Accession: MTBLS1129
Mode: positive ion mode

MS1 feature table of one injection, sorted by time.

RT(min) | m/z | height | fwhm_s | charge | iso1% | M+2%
6.12 | 235.169 | 1.3e4 | 3 | 1 | 16 | -
6.12 | 424.554 | 4.1e3 | 2 | - | - | -
6.12 | 282.903 | 3.9e3 | 21 | - | - | -
6.12 | 332.334 | 3.8e3 | 3 | 1 | 25 | -
6.13 | 528.307 | 1.0e4 | 3 | 1 | 26 | -
6.13 | 273.646 | 7.0e3 | 4 | 2 | 29 | -
6.13 | 605.550 | 6.3e3 | 99 | - | - | -
6.14 | 363.288 | 3.3e3 | 4 | 1 | 26 | -
6.14 | 302.284 | 3.3e3 | 3 | 1 | 22 | -
6.15 | 313.274 | 2.1e4 | 3 | 1 | 20 | -
6.15 | 492.236 | 3.2e3 | 2 | - | - | -
6.15 | 298.344 | 2.9e3 | 3 | - | - | -
6.15 | 449.198 | 2.5e3 | 3 | - | - | -
6.15 | 570.355 | 1.2e4 | 3 | 1 | 34 | -
6.15 | 546.353 | 5.4e3 | 3 | 1 | 32 | -
6.15 | 761.592 | 4.7e3 | 3 | - | - | -
6.15 | 476.276 | 3.7e3 | 3 | 1 | 27 | -
6.15 | 506.359 | 3.1e3 | 3 | - | - | -
6.16 | 286.310 | 4.4e3 | 3 | - | - | -
6.16 | 301.075 | 4.0e3 | 48 | - | - | -
6.16 | 304.654 | 3.8e3 | 3 | 2 | 51 | -
6.16 | 133.064 | 3.3e3 | 16 | - | - | -
6.16 | 354.289 | 2.8e3 | 8 | - | - | -
6.16 | 620.434 | 2.7e3 | 2 | - | - | -
6.17 | 184.072 | 2.0e4 | 2 | - | - | -
6.17 | 462.298 | 1.6e4 | 3 | 1 | 20 | -
6.17 | 240.099 | 9.7e3 | 4 | - | - | -
6.17 | 268.660 | 7.8e3 | 3 | - | - | -
6.17 | 534.296 | 7.4e3 | 3 | 1 | 23 | -
6.17 | 301.635 | 6.7e3 | 3 | 2 | 37 | -
6.17 | 459.247 | 4.1e3 | 3 | - | - | -
6.17 | 295.192 | 3.2e3 | 3 | - | - | -
6.17 | 374.339 | 3.1e3 | 3 | 1 | 29 | -
6.17 | 665.259 | 2.6e3 | 3 | - | - | -
6.17 | 309.625 | 1.7e4 | 3 | 2 | 34 | -
6.17 | 279.233 | 1.5e4 | 4 | - | - | -
6.17 | 597.281 | 1.1e4 | 3 | 1 | 31 | -
6.17 | 276.654 | 1.1e4 | 3 | 2 | 29 | -
6.17 | 603.298 | 7.9e3 | 3 | 1 | 29 | -
6.17 | 336.220 | 7.6e3 | 3 | - | - | -
